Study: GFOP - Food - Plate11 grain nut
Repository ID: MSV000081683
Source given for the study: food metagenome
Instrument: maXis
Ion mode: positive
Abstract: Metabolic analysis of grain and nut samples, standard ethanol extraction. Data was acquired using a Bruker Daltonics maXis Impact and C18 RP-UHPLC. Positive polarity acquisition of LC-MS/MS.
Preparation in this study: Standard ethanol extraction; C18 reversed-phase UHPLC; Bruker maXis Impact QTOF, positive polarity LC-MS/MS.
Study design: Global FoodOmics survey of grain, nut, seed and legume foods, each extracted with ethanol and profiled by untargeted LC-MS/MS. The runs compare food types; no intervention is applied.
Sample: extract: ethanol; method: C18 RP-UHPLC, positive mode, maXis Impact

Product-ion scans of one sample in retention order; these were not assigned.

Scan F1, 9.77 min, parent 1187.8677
(86.0987,1.7) (125.0021,1.1) (146.9825,6.6)
(184.0737,100.0) (185.0766,5.0) (186.0793,1.2)
(198.0867,2.3) (502.3277,1.7) (504.3406,1.2)
(601.5211,2.5) (602.5218,2.1) (623.5000,10.8)
(624.5051,4.0) (747.4946,18.3) (748.5017,7.8)
(749.4929,1.3) (780.5538,1.6) (782.5658,1.2)
(784.5853,58.6) (785.5029,1.1) (785.5900,24.8)
(786.5877,4.9) (787.5840,1.4) (798.6058,1.4)
(804.5557,1.3) (806.5668,73.6) (807.5693,31.2)
(808.5709,8.0) (809.5813,1.4)

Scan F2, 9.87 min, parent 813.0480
(86.0945,2.1) (125.0001,2.7) (146.9802,7.2)
(184.0737,100.0) (185.0774,7.0) (363.9891,1.8)
(365.9831,1.5) (443.2609,1.2) (445.2732,3.3)
(502.3303,24.2) (503.3383,6.7) (504.3458,27.1)
(505.3492,8.7) (506.3511,1.2) (520.2297,2.4)
(522.2492,4.2) (524.2321,2.0) (558.2411,1.8)
(560.2714,1.8) (601.5178,6.0) (602.5259,5.0)
(603.5278,2.9) (604.5433,1.5) (625.5115,2.4)
(626.5166,2.6) (627.5187,2.1) (673.6135,2.5)
(674.6214,1.5) (750.4906,2.8) (751.5228,1.7)
(809.5745,6.6) (810.5877,2.4) (813.0467,1.2)

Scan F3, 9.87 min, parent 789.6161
(86.0972,1.0) (124.9998,2.3) (184.0737,100.0)
(185.0767,21.4) (186.0780,8.2) (785.5887,3.6)
(786.5922,11.6) (787.5946,2.9)

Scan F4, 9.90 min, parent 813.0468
(86.0967,1.1) (104.1061,1.5) (125.0000,3.0)
(146.9824,5.2) (184.0731,100.0) (185.0771,5.7)
(363.9857,3.1) (443.2547,1.2) (502.3292,26.0)
(503.3347,7.0) (504.3456,27.9) (505.3504,6.1)
(506.3497,2.4) (520.2388,3.0) (522.2453,5.4)
(523.2361,1.2) (524.2410,2.2) (558.2437,1.3)
(560.2622,1.7) (599.4988,1.1) (600.5154,1.2)
(601.5196,7.7) (602.5194,3.9) (603.5223,2.3)
(604.5316,2.3) (625.5051,3.4) (626.5154,3.0)
(627.5332,2.5) (673.6146,2.9) (674.6229,1.2)
(675.6234,1.3) (749.4981,1.2) (750.5038,3.3)
(751.5251,1.1) (809.5734,7.4) (810.5891,3.2)

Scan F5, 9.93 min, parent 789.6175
(86.0971,1.1) (125.0001,2.3) (184.0736,100.0)
(185.0767,22.4) (186.0782,8.6) (785.5891,3.4)
(786.5920,12.0) (787.5959,3.0)

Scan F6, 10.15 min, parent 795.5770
(86.0959,2.6) (146.9817,15.5) (184.0735,100.0)
(185.0773,7.1) (186.0718,2.0) (478.3275,1.3)
(502.3269,4.8) (504.3481,2.9) (575.5068,2.1)
(601.5190,6.5) (602.5208,3.1) (623.4994,8.9)
(624.5037,4.7) (625.5065,1.3) (659.6002,4.6)
(747.4952,10.4) (748.5009,6.2) (784.5830,15.3)
(785.5886,8.5) (786.5853,2.8)

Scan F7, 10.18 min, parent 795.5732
(86.0973,1.3) (109.0996,1.2) (124.9972,1.7)
(146.9823,15.2) (164.9884,1.4) (184.0737,100.0)
(185.0763,5.5) (186.0829,1.3) (502.3290,4.1)
(504.3409,3.3) (505.3488,1.2) (575.5059,2.2)
(601.5179,3.8) (602.5182,3.2) (603.5257,1.1)
(623.4956,8.8) (624.5001,4.7) (659.5928,3.2)
(747.4957,10.7) (748.4966,4.6) (749.4891,1.4)
(784.4786,1.0) (784.5828,9.8) (785.5874,5.3)
(786.5969,1.9) (793.4868,1.2)

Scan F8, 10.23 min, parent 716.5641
(95.0853,3.2) (109.0997,2.5) (121.1007,4.0)
(123.1164,2.2) (135.1191,4.9) (149.1310,2.6)
(184.0740,14.9) (239.2354,5.6) (247.2425,2.9)
(263.2379,3.8) (264.2430,3.7) (264.2686,6.9)
(265.2685,3.1) (272.2580,8.4) (282.2818,22.5)
(283.2832,4.1) (300.2942,3.1) (306.2787,5.3)
(313.2752,3.9) (337.2746,2.6) (518.4955,5.0)
(519.5017,2.6) (536.5049,78.1) (537.4590,3.0)
(537.5081,40.1) (538.5105,5.9) (554.5131,21.3)
(555.5197,10.8) (573.4875,5.9) (574.4996,2.5)
(575.3745,2.3) (575.5027,100.0) (576.5081,50.5)
(577.5105,5.9) (578.5222,2.2) (599.5050,2.4)

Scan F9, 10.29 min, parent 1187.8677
(146.9822,7.8) (184.0736,100.0) (185.0774,7.4)
(601.5170,3.4) (602.5262,1.2) (623.5010,9.1)
(624.5026,3.2) (625.5027,1.2) (747.4918,15.7)
(748.4958,7.3) (749.4943,1.2) (784.5864,45.8)
(785.5884,20.2) (786.5966,6.0) (787.6006,1.3)
(798.6067,1.2) (806.5674,64.5) (807.5707,28.0)
(808.5733,6.3) (809.5858,2.2)

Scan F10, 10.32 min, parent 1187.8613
(86.0970,2.2) (146.9827,7.9) (184.0732,100.0)
(185.0758,3.8) (198.0904,1.6) (504.3432,1.2)
(601.5233,2.0) (602.5290,1.0) (623.4988,9.1)
(624.5002,3.3) (747.4922,17.0) (748.4967,7.5)
(749.5015,2.0) (780.5521,1.7) (781.5480,1.3)
(784.4888,1.9) (784.5858,49.2) (785.5891,21.6)
(786.5880,5.7) (787.5919,1.5) (806.5659,68.4)
(807.5730,29.4) (808.5721,9.4) (809.5802,1.7)

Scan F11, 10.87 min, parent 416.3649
(107.0499,2.3) (122.0728,6.0) (123.0810,3.6)
(135.0823,3.4) (137.0580,1.8) (138.0669,1.7)
(149.0962,2.1) (150.0675,52.8) (151.0750,100.0)
(152.0802,14.2) (163.0762,4.1) (163.1107,1.6)
(164.0822,2.6) (177.0914,5.8) (191.1069,28.8)
(192.1101,4.5) (205.1226,2.5) (373.3085,1.1)
(416.3651,44.3)

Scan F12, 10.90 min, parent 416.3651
(107.0491,2.4) (122.0718,5.8) (123.0775,2.1)
(135.0822,2.7) (137.0615,1.9) (149.0964,1.0)
(150.0670,34.1) (151.0751,100.0) (152.0799,14.8)
(153.0866,1.5) (163.0767,2.9) (163.1156,1.0)
(164.0798,2.4) (175.1108,1.1) (177.0919,5.0)
(191.1069,23.4) (192.1106,4.3) (205.1235,2.6)
(387.3321,1.0) (416.3640,28.6)

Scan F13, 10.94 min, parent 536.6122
(264.2677,5.9) (270.3191,2.1) (282.2812,28.9)
(283.2787,3.1) (284.2918,4.1) (284.3289,2.3)
(299.3084,7.0) (300.2916,7.8) (363.1703,2.8)
(520.5109,2.0) (536.6132,100.0)

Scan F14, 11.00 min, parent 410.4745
(156.1377,3.0) (184.1695,2.8) (408.4203,18.1)
(410.4729,100.0)

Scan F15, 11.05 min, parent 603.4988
(109.1026,2.7) (251.2377,2.0) (265.2542,2.1)
(279.2254,2.0) (308.2950,2.9) (319.2260,29.4)
(320.2267,3.8) (321.2394,6.5) (322.2733,90.2)
(323.1837,1.9) (323.2740,16.9) (340.2852,24.4)
(341.2861,6.7) (600.4661,3.4) (601.4807,100.0)
(603.4953,77.3)

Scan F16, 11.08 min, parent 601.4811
(123.1164,2.6) (124.0883,2.3) (135.1182,2.9)
(149.1333,2.4) (245.2277,2.1) (247.2425,2.2)
(263.2350,2.7) (265.2576,2.7) (308.2933,2.4)
(319.2246,41.2) (320.2294,8.5) (322.2110,2.0)
(322.2736,16.8) (340.2843,4.7) (467.3043,2.3)
(599.4941,2.7) (601.4796,100.0)

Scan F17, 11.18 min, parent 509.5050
(174.9943,3.5) (226.2194,3.9) (253.2685,6.8)
(254.2477,100.0) (255.2539,17.2) (256.2558,3.9)
(271.2753,14.8) (281.2938,7.6) (282.2814,80.7)
(283.2825,17.7) (299.3038,20.7) (300.3159,4.1)
(310.3142,7.3) (464.5213,3.7) (506.5293,41.4)
(507.3188,6.2) (507.5339,32.2)

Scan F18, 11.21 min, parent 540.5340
(135.1172,4.8) (256.2623,9.2) (264.2706,11.4)
(270.2793,11.0) (281.2927,7.2) (282.2784,100.0)
(283.2834,15.9) (284.2991,22.2) (300.2899,73.5)
(301.2911,17.5) (520.5055,20.4) (521.5106,10.3)
(537.2501,9.2) (537.4301,6.6) (537.5152,6.7)
(537.6138,66.7) (538.5231,5.5) (538.6111,12.8)
(540.5367,17.2)

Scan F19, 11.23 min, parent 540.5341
(109.1056,7.7) (121.1021,6.6) (133.1016,9.8)
(137.0938,10.3) (252.2654,8.7) (256.2647,21.2)
(259.1981,6.0) (264.2668,16.5) (265.2716,7.6)
(270.2815,15.3) (282.2795,100.0) (283.2828,44.7)
(284.2954,17.7) (299.3006,10.5) (300.2371,6.4)
(300.2894,46.5) (301.2921,13.8) (502.4911,5.5)
(520.5076,65.3) (521.5140,20.4) (522.5182,8.8)
(537.2562,9.7) (537.6171,85.6) (538.6206,23.4)
(540.5342,39.3)

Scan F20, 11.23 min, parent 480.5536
(479.5373,3.8) (480.5509,100.0)

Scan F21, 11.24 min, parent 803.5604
(86.0968,1.9) (146.9816,16.1) (184.0739,4.8)
(521.3123,9.4) (523.3254,6.5) (524.3305,3.3)
(575.5008,2.0) (601.5146,7.2) (602.5179,3.9)
(621.4786,1.9) (623.5015,21.8) (624.5071,7.6)
(659.6000,5.3) (660.5991,2.8) (745.4868,2.5)
(747.4937,16.9) (748.5063,4.3) (799.4824,1.9)
(800.4727,4.3) (801.4923,3.1) (803.5634,100.0)

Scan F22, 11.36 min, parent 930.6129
(87.0456,5.8) (333.1998,3.1) (475.2895,3.6)
(650.4116,3.0) (707.4559,2.8) (928.6307,3.8)
(930.6163,100.0)

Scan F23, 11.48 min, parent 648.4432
(389.2527,3.6) (505.3344,4.5) (648.4425,100.0)

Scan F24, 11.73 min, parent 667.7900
(438.2888,2.6) (447.2928,2.9) (651.7767,3.1)
(665.5339,2.7) (667.7867,100.0)

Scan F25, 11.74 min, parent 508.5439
(256.2628,6.1) (284.2935,2.0) (464.5168,2.0)
(492.5346,2.6) (508.5449,100.0)

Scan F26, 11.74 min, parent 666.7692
(311.2979,13.0) (389.2597,11.4) (563.3774,12.0)
(666.7694,100.0)

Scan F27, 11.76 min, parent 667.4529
(311.2950,5.0) (380.2463,3.4) (467.3088,2.6)
(475.2935,2.4) (621.4171,2.9) (664.5444,3.1)
(667.4501,100.0)

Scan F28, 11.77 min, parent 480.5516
(480.5505,100.0)

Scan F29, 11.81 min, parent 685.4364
(685.4360,100.0)

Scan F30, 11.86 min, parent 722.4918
(439.2031,2.4) (495.2668,13.7) (496.2688,4.4)
(497.2693,1.0) (551.3282,19.6) (552.3305,5.9)
(553.3351,1.2) (578.5222,2.0) (607.3911,17.5)
(608.3942,7.7) (609.3979,1.5) (663.4556,14.5)
(664.4557,6.9) (665.4578,1.2) (685.4361,100.0)
(686.4391,27.3) (687.4407,1.5) (703.4435,1.5)
